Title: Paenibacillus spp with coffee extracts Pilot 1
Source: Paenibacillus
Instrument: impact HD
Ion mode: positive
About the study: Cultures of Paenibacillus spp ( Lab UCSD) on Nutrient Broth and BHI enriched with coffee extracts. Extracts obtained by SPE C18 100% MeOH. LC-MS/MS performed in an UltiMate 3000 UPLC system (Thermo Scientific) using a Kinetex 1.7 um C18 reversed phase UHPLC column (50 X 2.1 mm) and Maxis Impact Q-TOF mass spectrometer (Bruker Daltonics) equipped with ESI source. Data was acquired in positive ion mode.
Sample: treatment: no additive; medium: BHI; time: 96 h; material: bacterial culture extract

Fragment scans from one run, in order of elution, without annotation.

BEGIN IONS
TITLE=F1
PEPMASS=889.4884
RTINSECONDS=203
217.1117 10
229.1342 30
235.1241 4
245.1094 10
263.1216 9
286.1608 12
360.1813 8
383.2197 100
384.2231 21
399.1945 6
530.2949 5
627.3505 34
628.3535 13
889.4872 18
END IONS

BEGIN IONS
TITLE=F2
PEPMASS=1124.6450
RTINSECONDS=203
342.1692 12
344.1706 11
455.2601 12
472.2358 10
583.3229 44
584.3254 14
653.4021 9
682.3947 6
781.4642 50
782.4672 21
926.5043 100
927.5074 50
928.5107 15
1124.6427 45
END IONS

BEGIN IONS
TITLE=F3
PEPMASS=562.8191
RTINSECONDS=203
70.0210 31
171.1218 90
199.0841 65
199.1203 39
217.1121 31
227.0818 88
229.0970 31
245.1079 42
342.1694 53
344.1700 100
427.2631 27
455.2596 78
456.2628 25
472.2856 48
END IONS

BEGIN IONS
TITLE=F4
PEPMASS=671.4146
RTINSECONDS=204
120.0465 8
126.0215 5
171.1221 4
195.0885 5
217.1117 14
245.1094 16
279.1542 12
342.1696 6
360.1809 9
376.2134 26
377.2165 7
473.2705 100
474.2738 33
475.2759 4
END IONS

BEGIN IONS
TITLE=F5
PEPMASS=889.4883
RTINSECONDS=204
155.0526 5
217.1119 11
229.1342 31
245.1092 11
263.1216 9
286.1608 13
360.1814 8
383.2196 100
384.2227 21
399.1938 6
530.2948 5
627.3505 33
628.3535 12
889.4879 16
END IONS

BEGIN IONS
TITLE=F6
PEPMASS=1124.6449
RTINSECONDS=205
342.1693 13
344.1686 13
440.2431 7
455.2602 14
472.2365 9
583.3212 41
584.3257 17
653.4005 10
781.4631 49
782.4686 22
926.5044 100
927.5081 47
928.5090 17
1124.6451 34
END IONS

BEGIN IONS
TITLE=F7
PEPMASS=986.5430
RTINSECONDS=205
217.1113 9
245.1094 10
263.1216 9
337.2111 30
360.1816 9
365.2080 57
366.2112 13
480.2771 100
481.2793 28
609.3385 10
724.4056 32
725.4081 14
871.4778 9
986.5410 41
END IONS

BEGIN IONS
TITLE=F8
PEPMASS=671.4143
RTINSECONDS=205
120.0465 7
126.0214 5
171.1219 4
195.0887 5
217.1115 13
245.1092 15
279.1540 11
342.1695 5
360.1808 8
376.2133 25
377.2162 6
473.2704 100
474.2735 31
475.2761 5
END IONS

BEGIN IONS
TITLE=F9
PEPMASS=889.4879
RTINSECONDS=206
155.0521 5
217.1116 11
229.1339 34
245.1088 12
263.1216 10
286.1604 13
360.1803 9
383.2194 100
384.2227 21
399.1937 6
530.2928 5
627.3500 31
628.3527 11
889.4871 15
END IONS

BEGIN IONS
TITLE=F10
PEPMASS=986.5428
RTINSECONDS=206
217.1121 10
245.1092 13
263.1212 8
337.2115 32
360.1815 8
365.2082 55
366.2116 14
480.2766 100
481.2793 27
609.3404 11
724.4059 30
725.4094 13
871.4734 8
986.5400 37
END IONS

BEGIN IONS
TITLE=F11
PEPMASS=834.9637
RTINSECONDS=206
136.0434 64
169.1049 21
181.0718 39
197.1050 25
229.1339 100
275.0851 19
292.1139 95
293.1159 24
421.1647 73
422.1674 17
624.8749 26
625.3813 18
730.3779 17
834.9600 41
END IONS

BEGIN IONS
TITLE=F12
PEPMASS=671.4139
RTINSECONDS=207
70.0211 4
120.0462 9
126.0219 4
195.0887 5
217.1121 13
245.1092 17
279.1541 12
342.1699 6
360.1806 8
376.2134 26
377.2166 6
473.2702 100
474.2737 33
475.2768 5
END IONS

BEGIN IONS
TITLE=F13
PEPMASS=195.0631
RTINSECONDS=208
70.0203 4
83.0191 8
98.0221 3
109.0022 3
110.0358 26
123.0090 16
132.9250 4
137.0408 3
138.0345 100
139.0378 4
150.9392 4
151.0678 3
154.0443 5
195.0637 26
END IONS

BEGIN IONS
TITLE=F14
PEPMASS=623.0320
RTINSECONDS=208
289.9271 7
331.9420 12
351.9487 12
393.9618 25
413.9689 14
415.9654 15
455.9819 19
457.9778 5
475.9896 21
477.9845 37
540.0031 100
541.0032 9
558.0146 31
623.0318 83
END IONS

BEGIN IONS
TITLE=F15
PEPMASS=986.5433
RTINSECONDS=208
217.1105 13
245.1101 15
263.1219 13
337.2113 33
341.1700 15
365.2078 61
366.2097 14
480.2761 100
481.2783 26
482.2924 48
483.2967 13
724.4071 28
726.4229 17
986.5429 34
END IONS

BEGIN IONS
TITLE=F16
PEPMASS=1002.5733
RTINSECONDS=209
213.1372 7
217.1117 8
229.1342 25
245.1097 7
286.1605 11
376.2137 7
383.2195 100
384.2229 21
620.3448 7
627.3501 46
628.3524 18
790.4169 17
791.4200 8
1002.5726 29
END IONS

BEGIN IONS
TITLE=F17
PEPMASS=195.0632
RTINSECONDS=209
83.0202 8
98.0209 4
109.0039 3
110.0356 31
123.0091 20
138.0346 100
139.0381 4
150.9378 5
154.0425 5
195.0637 24
END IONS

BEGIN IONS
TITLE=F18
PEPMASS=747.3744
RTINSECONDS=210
70.0207 12
86.0552 9
116.0357 10
136.0432 16
183.1225 9
229.1337 23
233.1080 100
234.1097 15
261.1040 36
262.1085 10
376.1744 21
469.2377 12
743.9083 15
744.4097 20
END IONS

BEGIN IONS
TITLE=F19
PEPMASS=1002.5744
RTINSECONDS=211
213.1374 7
217.1117 7
229.1338 23
245.1091 8
286.1604 9
376.2133 7
383.2194 100
384.2226 21
399.1946 7
627.3503 44
628.3532 16
790.4168 16
791.4196 8
1002.5726 26
END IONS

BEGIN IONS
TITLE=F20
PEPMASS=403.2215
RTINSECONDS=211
110.0354 4
251.1319 3
329.1806 8
331.1961 100
332.2005 19
401.2057 3
403.2217 55
END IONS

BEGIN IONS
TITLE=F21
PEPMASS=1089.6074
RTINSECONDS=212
201.0999 10
229.1341 22
286.1606 9
300.1772 21
383.2198 100
384.2232 21
399.1945 6
463.2498 9
627.3510 50
628.3536 18
707.3770 11
790.4171 13
791.4200 6
1089.6053 27
END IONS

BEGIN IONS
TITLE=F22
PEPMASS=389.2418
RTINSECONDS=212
70.0208 1
84.0385 1
86.0561 1
110.0356 1
120.0466 1
129.0688 1
331.1994 1
387.2255 11
389.2416 100
END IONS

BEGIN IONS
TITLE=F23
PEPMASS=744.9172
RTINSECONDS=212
70.0208 9
169.1062 67
197.1046 18
229.1339 100
230.1369 15
338.1226 42
339.1261 8
409.2007 41
410.2012 11
437.1959 66
438.1996 20
550.2831 15
624.8766 12
686.4008 14
END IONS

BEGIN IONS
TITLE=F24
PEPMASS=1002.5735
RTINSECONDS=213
217.1114 10
229.1344 32
245.1073 15
286.1608 12
337.2122 10
341.1687 10
360.1813 14
365.2095 11
383.2190 100
384.2227 23
627.3497 36
628.3536 12
790.4216 11
1002.5645 21
END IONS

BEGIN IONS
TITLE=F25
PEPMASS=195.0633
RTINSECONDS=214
83.0193 5
98.0218 4
109.0031 3
110.0352 28
123.0086 13
132.9265 3
138.0344 100
139.0368 5
150.9382 6
151.0590 6
154.0448 5
195.0624 24
END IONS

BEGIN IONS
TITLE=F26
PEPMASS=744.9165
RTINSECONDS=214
70.0217 10
169.1058 54
183.1229 11
197.1043 18
211.1208 9
229.1342 100
230.1373 15
244.1106 10
245.1023 14
338.1250 31
409.1994 31
437.1952 40
438.2031 9
550.2870 9
END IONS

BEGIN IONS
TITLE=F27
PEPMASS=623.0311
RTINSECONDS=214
289.9271 6
331.9408 14
351.9485 8
393.9615 24
413.9689 16
415.9644 15
455.9818 19
457.9760 8
475.9872 20
477.9844 39
540.0033 100
541.0057 10
558.0146 30
623.0311 89
END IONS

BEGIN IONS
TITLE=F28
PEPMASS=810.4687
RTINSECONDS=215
70.0214 4
195.0869 3
197.1038 4
200.1156 8
211.1214 5
229.1345 7
245.0948 9
263.1215 36
264.1239 7
360.1808 100
361.1838 27
409.2345 3
459.2557 3
638.3513 8
END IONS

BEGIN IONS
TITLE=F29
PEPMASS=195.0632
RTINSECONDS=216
68.9989 3
83.0192 8
98.0209 4
109.0027 4
110.0354 29
123.0097 13
124.0769 4
132.9247 7
137.0401 6
138.0346 100
139.0385 4
150.9384 4
154.0441 7
195.0631 23
END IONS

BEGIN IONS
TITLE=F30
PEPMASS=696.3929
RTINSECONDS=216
70.0212 8
200.1161 38
217.1110 8
228.1137 13
245.0949 100
246.0976 14
342.1697 20
427.2637 8
455.2595 19
472.2880 9
583.3235 33
584.3238 13
620.3381 9
638.3512 12
END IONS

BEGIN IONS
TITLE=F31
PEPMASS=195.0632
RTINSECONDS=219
70.0206 5
83.0191 8
98.0216 5
109.0031 5
110.0349 27
123.0090 21
124.0793 4
132.9271 4
138.0345 100
139.0378 7
149.0752 3
151.0593 4
154.0438 4
195.0632 27
END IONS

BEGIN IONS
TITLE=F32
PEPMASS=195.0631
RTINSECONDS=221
83.0182 7
109.0035 4
110.0352 32
123.0085 18
124.0782 3
132.9260 5
138.0345 100
139.0367 6
154.0430 4
195.0639 31
END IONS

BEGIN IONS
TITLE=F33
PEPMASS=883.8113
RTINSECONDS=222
173.1013 31
198.1014 17
226.0972 57
227.0836 27
245.0947 22
340.1496 90
344.1703 100
425.2432 25
453.2389 61
653.3619 24
816.7711 32
817.1049 34
817.4368 35
817.7723 18
END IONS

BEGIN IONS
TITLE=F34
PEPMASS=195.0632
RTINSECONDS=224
83.0184 7
98.0220 4
109.0035 4
110.0349 24
123.0091 19
132.9259 3
138.0346 100
139.0371 4
150.9391 4
154.0446 6
195.0628 25
END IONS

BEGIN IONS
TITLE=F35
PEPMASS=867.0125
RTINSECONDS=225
120.0455 3
200.1157 5
245.1072 6
279.1542 4
308.1828 3
342.1696 6
344.1693 7
376.2125 12
473.2708 100
474.2732 31
475.2757 6
572.3414 4
638.3489 6
865.4827 3
END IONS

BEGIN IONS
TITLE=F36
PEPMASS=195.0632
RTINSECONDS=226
83.0191 10
98.0219 6
109.0022 5
110.0353 27
123.0085 17
138.0343 100
139.0374 5
150.9389 4
195.0635 26
END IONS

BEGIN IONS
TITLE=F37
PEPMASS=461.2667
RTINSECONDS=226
389.2419 100
390.2458 25
391.2470 3
461.2656 66
END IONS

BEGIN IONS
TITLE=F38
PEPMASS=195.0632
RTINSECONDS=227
83.0195 7
98.0215 4
109.0033 5
110.0353 27
123.0082 19
138.0345 100
139.0376 6
154.0445 7
195.0638 28
END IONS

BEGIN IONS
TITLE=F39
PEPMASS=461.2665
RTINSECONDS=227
387.2253 11
389.2414 100
390.2459 20
459.2503 7
461.2657 64
END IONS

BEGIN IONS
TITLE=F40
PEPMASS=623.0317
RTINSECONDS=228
183.1233 9
273.1174 13
331.9410 12
351.9489 9
393.9624 23
413.9691 16
415.9648 14
455.9811 21
475.9875 21
477.9839 40
540.0031 100
541.0048 12
558.0150 31
623.0311 84
END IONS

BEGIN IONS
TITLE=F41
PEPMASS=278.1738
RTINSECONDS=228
91.0146 47
105.0327 55
117.0349 64
155.0562 37
178.0512 32
179.0587 35
191.0607 100
192.0665 24
203.0621 34
204.0691 34
205.0775 54
218.0871 70
233.1117 60
278.1736 24
END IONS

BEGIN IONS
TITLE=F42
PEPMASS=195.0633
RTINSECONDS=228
72.8931 4
83.0189 7
98.0221 4
109.0031 5
110.0353 26
123.0085 15
138.0345 100
139.0360 4
150.9388 3
195.0628 25
END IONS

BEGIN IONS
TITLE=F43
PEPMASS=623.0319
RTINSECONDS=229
289.9275 8
331.9418 11
351.9493 10
393.9611 24
413.9685 16
415.9654 14
455.9813 18
457.9777 8
475.9881 25
477.9848 40
540.0032 100
541.0056 9
558.0144 32
623.0317 84
END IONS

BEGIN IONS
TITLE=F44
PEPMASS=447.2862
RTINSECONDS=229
85.0230 5
95.0464 5
110.0350 4
131.0524 5
145.0695 4
159.0883 12
161.1057 5
173.1050 6
215.1573 6
319.2291 7
337.2400 13
355.2507 15
445.2702 93
447.2856 100
END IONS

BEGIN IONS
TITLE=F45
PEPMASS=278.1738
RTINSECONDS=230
91.0145 54
105.0327 55
117.0350 68
155.0562 42
178.0514 33
179.0588 38
191.0608 100
192.0667 26
203.0620 37
204.0692 38
205.0773 55
218.0868 73
233.1120 67
278.1735 25
END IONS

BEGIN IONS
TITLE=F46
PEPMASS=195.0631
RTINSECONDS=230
70.0213 5
83.0196 5
98.0216 3
109.0034 5
110.0351 29
123.0089 18
130.0324 4
138.0347 100
139.0376 5
154.0441 4
195.0629 23
END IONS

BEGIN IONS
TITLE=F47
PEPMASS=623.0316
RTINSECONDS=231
289.9279 7
331.9412 14
351.9494 9
393.9617 23
413.9691 16
415.9650 14
455.9821 19
457.9768 5
475.9892 23
477.9841 39
540.0037 100
541.0042 10
558.0132 28
623.0317 84
END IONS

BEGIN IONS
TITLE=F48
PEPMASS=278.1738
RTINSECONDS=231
91.0147 51
105.0326 58
117.0349 69
155.0562 35
178.0510 33
179.0589 35
191.0605 100
192.0664 26
203.0622 40
204.0698 36
205.0777 54
218.0867 68
233.1116 65
278.1729 26
END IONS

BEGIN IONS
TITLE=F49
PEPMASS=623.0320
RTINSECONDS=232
289.9263 8
331.9416 12
351.9493 9
393.9622 22
413.9689 14
415.9635 14
455.9814 19
475.9883 22
477.9839 40
540.0027 100
541.0073 8
558.0142 33
621.3456 9
623.0314 82
END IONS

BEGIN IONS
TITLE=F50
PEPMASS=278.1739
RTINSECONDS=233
91.0146 45
105.0328 60
117.0349 60
155.0562 38
178.0513 33
179.0591 35
191.0606 100
192.0668 24
203.0620 38
204.0697 33
205.0778 52
218.0872 64
233.1118 70
278.1738 22
END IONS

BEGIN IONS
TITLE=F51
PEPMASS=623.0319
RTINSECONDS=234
289.9276 7
331.9402 13
351.9473 8
393.9611 21
413.9677 12
415.9643 13
455.9816 18
475.9882 23
477.9846 36
540.0028 100
541.0057 9
558.0142 30
621.3461 9
623.0312 80
END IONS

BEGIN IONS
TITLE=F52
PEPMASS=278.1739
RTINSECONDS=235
91.0148 52
105.0326 53
117.0349 62
129.0367 26
155.0562 45
178.0516 30
179.0591 36
191.0608 100
203.0623 38
204.0691 35
205.0776 49
218.0867 66
233.1121 61
278.1728 26
END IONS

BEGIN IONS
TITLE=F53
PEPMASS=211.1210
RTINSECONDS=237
70.0208 3
81.0030 4
82.0113 17
125.0738 100
126.0766 12
138.0954 4
154.0439 5
167.0898 13
191.1278 3
209.1413 12
211.1218 4
END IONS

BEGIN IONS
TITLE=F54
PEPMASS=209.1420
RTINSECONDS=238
82.0110 13
125.0736 100
126.0764 4
167.0900 13
209.1413 15
END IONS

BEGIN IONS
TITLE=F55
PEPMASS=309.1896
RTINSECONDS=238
70.0215 6
98.9360 8
116.9515 7
121.0423 10
154.0385 7
155.0544 12
165.1092 26
190.1340 5
207.1626 78
208.1643 14
289.1208 6
307.1463 5
307.2588 6
309.1883 100
END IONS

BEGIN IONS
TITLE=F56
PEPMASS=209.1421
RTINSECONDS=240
82.0112 11
124.0291 4
125.0736 100
126.0753 4
149.0762 4
167.0903 20
209.1415 19
END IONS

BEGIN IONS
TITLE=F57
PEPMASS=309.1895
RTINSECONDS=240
91.0154 5
116.9492 5
120.9941 7
121.0410 9
129.0692 6
133.0688 6
150.0834 5
156.0461 5
165.1114 8
193.0976 5
207.1624 44
208.1663 5
307.1723 100
309.1878 79
END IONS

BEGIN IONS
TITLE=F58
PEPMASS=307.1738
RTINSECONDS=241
70.0218 2
86.0586 2
103.0160 2
110.0362 3
116.9485 2
120.0464 2
121.0411 1
124.9899 1
130.0327 2
165.1104 1
207.1635 14
208.1652 2
305.1288 1
307.1739 100
END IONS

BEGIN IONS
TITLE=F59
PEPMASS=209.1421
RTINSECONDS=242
70.0210 5
82.0116 10
124.0298 6
125.0740 100
138.0954 5
140.0187 5
154.0448 7
167.0328 11
167.0897 25
168.0421 6
169.0486 56
192.0426 6
193.0512 48
209.1421 16
END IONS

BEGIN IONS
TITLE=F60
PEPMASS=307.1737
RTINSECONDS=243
64.9334 3
98.9410 3
107.0129 2
110.0357 5
117.0380 3
120.0452 2
129.0695 3
130.0323 3
155.0509 2
165.1126 4
193.0985 3
207.1613 18
287.1380 2
307.1734 100
END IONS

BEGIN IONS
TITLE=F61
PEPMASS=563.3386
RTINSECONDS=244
110.0357 3
129.0701 2
307.1713 4
341.1490 2
355.2508 6
356.2597 3
373.2638 3
447.2395 2
465.2463 3
505.3308 12
506.3357 4
561.2833 5
561.3290 6
563.3381 100
END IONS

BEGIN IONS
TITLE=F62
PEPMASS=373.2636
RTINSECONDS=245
105.0330 8
110.0365 7
119.0513 10
131.0514 6
133.0689 6
135.0853 9
145.0704 9
147.0867 14
159.0896 19
161.1036 11
199.1251 12
329.1800 15
355.2519 23
371.2296 100
END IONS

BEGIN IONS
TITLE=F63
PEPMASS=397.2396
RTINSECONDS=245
149.0911 2
175.0961 2
233.1585 5
249.1771 7
261.1797 3
265.1498 44
266.1530 9
321.1592 2
339.1728 2
351.2327 4
354.2907 1
355.1893 2
397.2397 100
END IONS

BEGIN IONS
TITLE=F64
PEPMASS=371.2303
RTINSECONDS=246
269.1254 1
287.1372 1
329.1807 14
330.1840 2
371.2301 100
END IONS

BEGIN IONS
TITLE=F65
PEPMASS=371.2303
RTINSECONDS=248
329.1808 16
330.1852 2
371.2302 100
END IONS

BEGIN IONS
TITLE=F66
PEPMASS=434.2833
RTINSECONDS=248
119.0381 15
120.0458 15
250.1963 5
268.2110 6
352.2511 4
370.2637 56
371.2667 16
388.2750 100
389.2792 29
390.2809 4
416.2719 8
434.2821 18
END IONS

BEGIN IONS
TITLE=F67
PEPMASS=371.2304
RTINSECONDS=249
329.1811 17
330.1841 3
371.2301 100
END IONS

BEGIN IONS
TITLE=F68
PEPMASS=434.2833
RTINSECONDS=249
103.0164 3
119.0381 16
120.0461 17
250.1965 5
268.2091 7
352.2529 6
370.2637 51
371.2682 17
388.2754 100
389.2789 33
390.2811 4
416.2715 9
434.2838 18
END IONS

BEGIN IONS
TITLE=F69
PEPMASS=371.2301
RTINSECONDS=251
120.0474 1
329.1807 16
330.1835 3
371.2299 100
END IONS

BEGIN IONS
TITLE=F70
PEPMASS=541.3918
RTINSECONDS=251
59.0024 7
99.0406 9
110.0342 9
115.0414 8
117.0562 100
129.0713 6
175.1065 36
233.1519 8
311.2052 30
312.2085 7
329.2046 8
345.1826 7
538.2815 10
539.2903 69
END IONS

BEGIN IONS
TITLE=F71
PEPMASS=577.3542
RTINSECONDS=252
505.3313 53
506.3346 16
507.3373 3
577.3550 100
END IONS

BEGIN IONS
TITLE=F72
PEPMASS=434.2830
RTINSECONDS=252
91.0141 3
119.0384 14
120.0461 12
158.0684 5
250.1974 5
268.2104 4
352.2505 4
370.2638 49
371.2670 19
388.2761 100
389.2788 37
390.2825 5
416.2724 8
434.2842 14
END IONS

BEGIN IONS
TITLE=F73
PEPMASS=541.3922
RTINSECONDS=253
59.0041 5
99.0423 5
110.0349 6
117.0563 48
118.0596 8
129.0704 5
175.1066 22
311.2034 11
316.9512 5
345.1850 7
346.1863 5
363.1956 5
503.3164 7
539.2896 100
END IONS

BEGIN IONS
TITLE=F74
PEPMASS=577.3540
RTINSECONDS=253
271.2092 2
505.3303 53
506.3341 14
507.3377 3
575.3350 3
577.3539 100
END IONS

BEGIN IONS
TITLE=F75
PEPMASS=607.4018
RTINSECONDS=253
211.1219 4
311.2076 2
321.1904 8
322.1963 2
323.2060 17
324.2110 1
339.1915 3
345.1790 2
363.1946 2
585.3580 2
586.3534 1
604.3039 2
605.3502 14
607.4016 100
END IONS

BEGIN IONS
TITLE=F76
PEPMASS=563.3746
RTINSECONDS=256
169.0710 1
345.1835 1
503.3159 1
561.3580 20
563.3743 100
END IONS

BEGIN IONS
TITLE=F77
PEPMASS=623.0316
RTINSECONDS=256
289.9282 7
331.9410 14
351.9480 11
393.9606 24
413.9696 13
415.9644 16
455.9802 22
475.9881 25
477.9841 43
540.0031 100
541.0079 9
558.0144 32
621.3824 70
623.0316 84
END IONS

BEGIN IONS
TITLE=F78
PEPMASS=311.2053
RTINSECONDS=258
98.9392 5
105.0337 4
111.0083 11
125.0256 10
135.0100 5
153.0249 22
155.0518 9
163.0829 6
181.0223 9
181.0952 18
191.0816 20
209.0942 100
210.0976 6
237.0910 8
END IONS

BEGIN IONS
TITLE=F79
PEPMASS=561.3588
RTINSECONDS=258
70.0209 1
110.0328 1
120.0462 2
129.0688 1
133.0555 2
136.0460 1
169.0702 1
229.1321 2
295.0940 1
558.3558 2
559.2590 1
559.3594 1
559.7764 1
561.3586 100
END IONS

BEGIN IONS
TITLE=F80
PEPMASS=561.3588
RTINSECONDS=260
89.0179 1
129.0700 2
130.0334 1
142.0901 2
156.0492 2
169.0705 10
170.0758 1
171.0856 2
195.0643 2
447.2373 2
557.8445 2
558.3403 2
559.3444 4
561.3591 100
END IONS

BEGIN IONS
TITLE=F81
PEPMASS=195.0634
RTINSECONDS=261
83.0187 9
98.0216 4
110.0353 27
123.0087 20
132.9257 4
138.0343 100
139.0373 4
150.9392 3
154.0444 5
195.0633 28
END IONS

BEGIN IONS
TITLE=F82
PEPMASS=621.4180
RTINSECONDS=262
289.9271 1
331.9406 1
351.9486 1
393.9621 3
413.9677 2
415.9632 2
455.9807 3
457.9774 1
475.9866 3
477.9839 5
540.0032 14
541.0035 2
558.0146 5
621.4178 100
END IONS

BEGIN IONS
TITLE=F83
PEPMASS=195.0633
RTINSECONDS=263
83.0191 7
109.0030 5
110.0351 26
123.0091 18
138.0347 100
154.0447 4
195.0629 26
END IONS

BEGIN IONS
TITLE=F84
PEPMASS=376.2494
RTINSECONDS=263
125.0371 4
126.0215 3
208.1221 7
209.1058 27
210.1086 3
218.1068 10
219.0923 4
275.1588 16
292.1868 34
293.1723 19
302.1716 39
303.1749 7
358.2382 4
376.2495 100
END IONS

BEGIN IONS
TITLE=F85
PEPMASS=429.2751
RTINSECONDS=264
387.2258 12
388.2299 3
429.2748 100
END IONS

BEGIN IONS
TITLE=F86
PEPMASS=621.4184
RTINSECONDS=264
331.9411 1
393.9624 1
413.9691 1
415.9658 1
455.9822 1
475.9871 1
477.9837 2
540.0031 5
541.0035 1
558.0147 2
621.4179 100
END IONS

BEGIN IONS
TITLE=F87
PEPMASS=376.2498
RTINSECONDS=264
125.0373 4
126.0212 4
208.1217 5
209.1053 22
210.1073 4
218.1069 10
219.0920 3
275.1589 14
292.1864 33
293.1722 17
302.1714 34
303.1751 7
358.2383 4
376.2491 100
END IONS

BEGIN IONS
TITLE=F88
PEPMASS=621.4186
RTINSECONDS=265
289.9283 1
331.9411 1
351.9485 1
393.9618 2
413.9699 1
415.9653 1
455.9815 1
475.9879 1
477.9836 3
540.0031 7
541.0068 1
558.0150 2
619.3672 1
621.4184 100
END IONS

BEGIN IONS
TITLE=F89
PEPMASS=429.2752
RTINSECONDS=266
387.2258 11
388.2294 3
429.2751 100
END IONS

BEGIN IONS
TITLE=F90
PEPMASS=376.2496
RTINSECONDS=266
125.0373 5
126.0215 3
208.1223 5
209.1060 22
210.1089 3
218.1074 10
219.0917 4
275.1590 14
276.1607 4
292.1870 32
293.1713 20
302.1714 39
303.1744 6
376.2489 100
END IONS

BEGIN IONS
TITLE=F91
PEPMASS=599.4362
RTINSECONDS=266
115.0411 38
117.0563 100
133.0535 17
157.0960 12
175.1064 57
233.1500 13
309.1884 59
310.1934 61
343.1663 22
361.1785 13
398.2338 20
596.3022 26
596.8030 22
597.3245 98
END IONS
